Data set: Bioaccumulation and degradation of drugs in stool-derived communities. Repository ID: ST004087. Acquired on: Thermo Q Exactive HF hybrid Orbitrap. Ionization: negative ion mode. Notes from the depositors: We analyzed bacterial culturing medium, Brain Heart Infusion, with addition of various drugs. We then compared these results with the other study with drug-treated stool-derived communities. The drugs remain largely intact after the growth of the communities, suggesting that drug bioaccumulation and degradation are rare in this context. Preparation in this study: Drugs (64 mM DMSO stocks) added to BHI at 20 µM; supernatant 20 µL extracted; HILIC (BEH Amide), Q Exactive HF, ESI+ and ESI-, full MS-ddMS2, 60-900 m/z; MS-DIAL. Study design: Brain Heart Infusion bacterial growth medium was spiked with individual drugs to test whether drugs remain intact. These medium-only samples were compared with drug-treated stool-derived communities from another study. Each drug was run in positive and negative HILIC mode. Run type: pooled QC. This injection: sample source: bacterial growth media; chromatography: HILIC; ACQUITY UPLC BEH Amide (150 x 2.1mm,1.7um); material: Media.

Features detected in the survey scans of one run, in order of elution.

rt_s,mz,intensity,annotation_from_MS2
27,193.090,4.0e6,
28,61.987,2.7e6,
28,84.950,2.0e6,
28,115.003,4.5e6,
28,255.129,1.6e6,C11H19N4OS-
29,228.124,5.7e6,C11H18NO4-
29,242.140,2.5e6,
29,128.035,2.3e6,
29,129.055,2.2e6,
29,253.062,2.0e6,
29,116.928,1.7e6,
29,214.087,1.6e6,
29,127.076,2.4e6,
29,201.077,2.3e6,
29,171.066,1.7e6,C8H11O4-
30,130.087,3.2e6,
30,101.024,1.9e6,
31,200.092,3.1e7,C9H14NO4-
31,156.102,8.8e6,C8H14NO2-
32,112.985,1.5e7,
32,200.129,9.4e6,
32,140.035,7.7e6,
32,186.077,9.1e6,C8H12NO4-
32,151.039,3.5e6,
32,307.073,3.3e6,
32,234.077,2.8e6,C12H12NO4-
32,127.039,1.6e6,
33,131.071,2.7e7,C6H11O3-
33,175.061,4.9e6,C7H11O5-
33,107.049,3.0e6,
33,142.087,2.9e6,
33,215.092,2.7e6,C10H15O5-
33,201.113,1.8e6,
33,159.066,6.6e6,C7H11O4-
33,97.065,6.1e6,C6H9O-
33,126.952,5.9e6,CH3O3S2-
33,143.071,4.6e6,C7H11O3-
33,137.024,3.9e6,
33,186.113,3.6e6,C9H16NO3-
33,428.186,2.5e6,
33,234.113,2.1e6,
33,101.024,2.0e6,
33,187.097,1.8e6,
33,84.950,2.8e6,
33,167.046,1.8e6,C7H7N2O3-
34,82.953,7.0e6,
34,71.013,2.4e6,
34,145.050,5.0e6,C6H9O4-
34,129.019,2.1e6,
34,210.077,1.7e6,C10H12NO4-
35,115.003,3.2e7,C4H3O4-
35,117.055,3.0e7,C5H9O3-
35,165.055,3.7e6,3-phenyllactic acid; C9H10O3 [M-H]-
35,71.013,3.6e6,
36,82.953,3.2e6,
36,130.087,2.5e6,
36,165.055,4.9e6,3-phenyllactic acid; C9H10O3 [M-H]-
36,218.049,1.6e6,C8H12NO4S-
37,89.024,1.8e7,
37,161.045,2.7e6,
37,159.066,3.5e6,
38,103.039,1.3e7,C4H7O3-
38,259.109,3.3e6,
38,130.087,2.5e6,
38,110.975,2.2e6,
38,112.985,1.2e7,
38,110.957,6.1e6,
38,91.003,3.4e6,
38,244.157,2.3e6,
38,382.199,1.5e6,
38,255.129,1.5e6,C11H19N4OS-
38,172.097,1.5e7,C8H14NO3-
39,112.985,9.5e6,
40,61.987,7.4e6,
40,130.087,2.2e6,
40,61.987,9.6e6,
40,110.957,6.3e6,
42,61.987,1.6e7,
42,158.045,2.3e6,C6H8NO4-
43,214.880,6.9e6,
43,110.975,5.0e6,
43,241.899,1.4e7,
43,146.965,3.2e6,
43,103.039,5.8e6,C4H7O3-
44,61.987,2.2e7,
44,158.082,1.3e7,
44,144.066,6.0e6,
44,89.024,2.5e7,
44,61.987,2.1e7,
44,112.985,1.5e7,
45,129.055,8.5e6,
45,130.050,4.3e6,
45,206.082,4.1e6,N-acetylphenylalanine; C11H13NO3 [M-H]-
46,172.061,1.5e6,C7H10NO4-
46,129.055,1.0e7,
46,165.040,5.2e6,
46,193.090,4.2e6,
46,101.024,2.7e6,
46,161.081,2.6e6,C7H13O4-
46,247.063,2.0e6,
